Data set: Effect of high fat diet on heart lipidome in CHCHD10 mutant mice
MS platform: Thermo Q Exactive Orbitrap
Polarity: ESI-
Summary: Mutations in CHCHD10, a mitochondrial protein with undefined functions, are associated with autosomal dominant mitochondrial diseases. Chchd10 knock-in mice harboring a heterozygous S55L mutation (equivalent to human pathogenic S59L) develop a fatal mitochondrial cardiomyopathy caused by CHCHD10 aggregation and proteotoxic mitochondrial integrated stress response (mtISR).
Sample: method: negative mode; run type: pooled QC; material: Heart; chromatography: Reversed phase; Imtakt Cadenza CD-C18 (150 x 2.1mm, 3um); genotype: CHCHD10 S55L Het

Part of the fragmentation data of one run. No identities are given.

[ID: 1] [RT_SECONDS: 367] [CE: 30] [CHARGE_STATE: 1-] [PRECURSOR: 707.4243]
mz, height
124.076, 6
147.983, 5
148.195, 5
149.038, 5
156.024, 5
173.092, 5
186.077, 100
224.780, 5
457.217, 5
675.836, 5
699.664, 5
//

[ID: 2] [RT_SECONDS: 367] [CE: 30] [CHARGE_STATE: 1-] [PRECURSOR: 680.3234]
mz, height
115.921, 100
116.928, 7
130.984, 6
134.974, 7
158.976, 58
272.130, 7
//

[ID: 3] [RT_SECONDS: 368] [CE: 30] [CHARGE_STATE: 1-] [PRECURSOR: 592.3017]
mz, height
78.959, 24
96.960, 26
96.969, 100
293.190, 2
305.249, 2
536.847, 2
//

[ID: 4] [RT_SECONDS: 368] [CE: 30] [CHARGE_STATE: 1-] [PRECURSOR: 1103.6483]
mz, height
53.940, 4
62.051, 4
69.097, 4
76.051, 4
112.986, 100
255.233, 22
365.813, 6
443.187, 5
492.812, 6
537.350, 6
//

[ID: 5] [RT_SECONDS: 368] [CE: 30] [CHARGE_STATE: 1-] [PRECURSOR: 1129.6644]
mz, height
50.157, 6
50.582, 7
53.790, 6
55.334, 6
59.176, 6
75.339, 8
79.999, 7
81.377, 8
94.822, 7
112.986, 100
178.276, 10
//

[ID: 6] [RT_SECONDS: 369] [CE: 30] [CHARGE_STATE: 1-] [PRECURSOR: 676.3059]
mz, height
96.969, 8
112.986, 100
120.879, 3
180.972, 7
255.236, 4
433.836, 3
462.430, 3
//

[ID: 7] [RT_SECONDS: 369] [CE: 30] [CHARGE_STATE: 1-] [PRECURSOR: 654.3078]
mz, height
54.077, 3
72.880, 3
100.933, 3
115.921, 100
130.984, 7
158.976, 50
287.074, 3
363.344, 4
402.804, 4
478.391, 4
//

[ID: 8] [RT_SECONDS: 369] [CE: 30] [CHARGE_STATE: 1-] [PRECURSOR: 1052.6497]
mz, height
61.988, 100
66.076, 4
255.234, 9
281.248, 6
282.248, 5
480.308, 5
600.525, 5
//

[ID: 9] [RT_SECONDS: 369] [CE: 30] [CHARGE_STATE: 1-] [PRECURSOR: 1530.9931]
mz, height
50.840, 4
51.637, 3
51.877, 3
53.781, 3
62.797, 4
69.922, 3
74.278, 4
89.485, 4
91.807, 9
114.281, 4
135.439, 4
173.090, 4
224.069, 7
224.602, 4
255.233, 100
276.502, 4
480.308, 59
654.484, 7
//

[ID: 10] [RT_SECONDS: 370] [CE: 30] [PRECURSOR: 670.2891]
mz, height
50.054, 3
65.903, 3
146.961, 87
173.785, 3
174.956, 100
241.886, 4
250.290, 3
400.163, 4
//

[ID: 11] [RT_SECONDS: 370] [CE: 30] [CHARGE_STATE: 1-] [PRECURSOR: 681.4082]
mz, height
115.920, 3
124.077, 5
130.160, 3
142.087, 5
144.161, 3
168.066, 3
186.077, 100
203.151, 3
272.814, 3
576.024, 3
635.172, 3
//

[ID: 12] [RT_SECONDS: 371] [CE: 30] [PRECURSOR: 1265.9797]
mz, height
69.920, 69
126.868, 75
162.850, 77
182.009, 77
251.752, 100
252.746, 83
305.671, 81
353.073, 77
383.326, 95
849.011, 97
//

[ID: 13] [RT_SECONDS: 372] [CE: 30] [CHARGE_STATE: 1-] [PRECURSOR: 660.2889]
mz, height
78.959, 12
96.960, 18
96.969, 100
113.065, 8
131.133, 8
140.999, 7
164.927, 14
164.957, 46
197.967, 8
239.156, 8
333.408, 9
//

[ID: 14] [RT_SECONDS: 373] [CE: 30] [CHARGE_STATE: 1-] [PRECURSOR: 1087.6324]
mz, height
62.893, 9
96.960, 19
96.969, 100
114.863, 11
191.874, 15
280.878, 15
592.301, 15
//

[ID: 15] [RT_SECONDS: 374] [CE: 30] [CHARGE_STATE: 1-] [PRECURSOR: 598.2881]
mz, height
50.970, 6
62.046, 7
102.957, 100
120.860, 7
136.083, 8
280.982, 12
//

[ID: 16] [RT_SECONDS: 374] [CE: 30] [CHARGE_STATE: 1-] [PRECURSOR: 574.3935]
mz, height
78.959, 6
152.996, 2
168.043, 3
224.070, 13
225.072, 4
242.079, 3
288.260, 1
288.293, 74
288.325, 2
289.296, 100
289.322, 2
513.369, 11
514.372, 49
//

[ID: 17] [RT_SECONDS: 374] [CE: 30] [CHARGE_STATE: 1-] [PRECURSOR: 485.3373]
mz, height
288.292, 100
485.337, 8
//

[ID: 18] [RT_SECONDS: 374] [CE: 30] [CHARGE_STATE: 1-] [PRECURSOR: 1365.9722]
mz, height
53.924, 78
178.805, 82
192.059, 72
440.655, 100
//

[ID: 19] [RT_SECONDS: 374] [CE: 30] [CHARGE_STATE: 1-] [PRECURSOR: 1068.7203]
mz, height
224.069, 24
255.233, 78
288.293, 100
349.165, 7
480.308, 52
513.370, 58
//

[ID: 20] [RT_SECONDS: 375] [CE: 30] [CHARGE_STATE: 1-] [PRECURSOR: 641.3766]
mz, height
61.988, 8
112.985, 100
119.947, 3
146.046, 17
403.724, 4
432.375, 4
470.843, 4
628.806, 5
//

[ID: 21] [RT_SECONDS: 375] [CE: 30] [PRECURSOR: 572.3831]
mz, height
78.959, 2
121.097, 1
145.864, 1
152.995, 2
168.042, 2
224.069, 13
242.079, 3
287.286, 100
288.292, 50
512.363, 32
513.370, 16
//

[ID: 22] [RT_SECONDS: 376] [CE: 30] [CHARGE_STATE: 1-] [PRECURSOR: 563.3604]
mz, height
65.074, 1
78.959, 4
179.003, 2
224.069, 9
288.259, 3
288.292, 100
288.326, 2
320.207, 2
327.359, 2
513.369, 35
//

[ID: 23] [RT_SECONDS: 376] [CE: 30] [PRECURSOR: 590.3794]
mz, height
54.982, 2
59.995, 2
61.988, 100
86.924, 2
288.292, 3
305.249, 14
407.952, 3
468.428, 2
540.498, 2
//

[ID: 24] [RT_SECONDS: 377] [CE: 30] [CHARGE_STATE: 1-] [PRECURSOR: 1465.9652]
mz, height
120.091, 67
289.294, 78
463.064, 81
503.859, 83
545.101, 75
554.167, 85
667.440, 78
778.012, 76
1050.415, 100
1346.679, 87
//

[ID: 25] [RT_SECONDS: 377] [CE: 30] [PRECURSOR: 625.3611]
mz, height
58.940, 4
61.988, 30
77.005, 4
78.959, 28
96.960, 25
96.969, 100
102.957, 4
129.976, 10
578.727, 5
//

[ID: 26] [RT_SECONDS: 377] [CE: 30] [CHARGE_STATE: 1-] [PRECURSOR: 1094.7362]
mz, height
71.039, 6
120.899, 7
224.069, 13
238.783, 8
281.248, 88
288.293, 100
309.915, 8
387.684, 9
506.325, 64
513.367, 34
607.296, 9
651.573, 8
722.361, 8
//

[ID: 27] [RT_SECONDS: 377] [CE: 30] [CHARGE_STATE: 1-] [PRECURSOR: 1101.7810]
mz, height
54.956, 5
55.968, 5
67.933, 5
107.880, 5
132.894, 7
224.069, 11
288.293, 100
468.113, 7
513.370, 56
612.163, 7
769.599, 6
1046.028, 7
//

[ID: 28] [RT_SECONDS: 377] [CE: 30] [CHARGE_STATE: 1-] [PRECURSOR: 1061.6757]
mz, height
64.948, 5
152.089, 7
158.047, 8
224.069, 16
255.233, 100
274.793, 7
281.248, 85
433.453, 7
480.310, 39
506.322, 51
672.752, 7
//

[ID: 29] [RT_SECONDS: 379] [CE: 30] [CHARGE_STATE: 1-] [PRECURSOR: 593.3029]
mz, height
53.009, 3
55.979, 4
60.085, 4
78.959, 65
96.969, 44
224.072, 4
307.264, 100
308.267, 89
357.089, 58
480.280, 5
481.308, 4
515.370, 5
532.336, 5
533.345, 30
560.825, 6
593.301, 25
//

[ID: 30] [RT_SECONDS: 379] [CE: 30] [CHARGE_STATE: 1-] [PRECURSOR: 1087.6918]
mz, height
115.931, 5
202.844, 5
224.069, 10
281.248, 100
399.816, 6
506.326, 57
568.907, 6
//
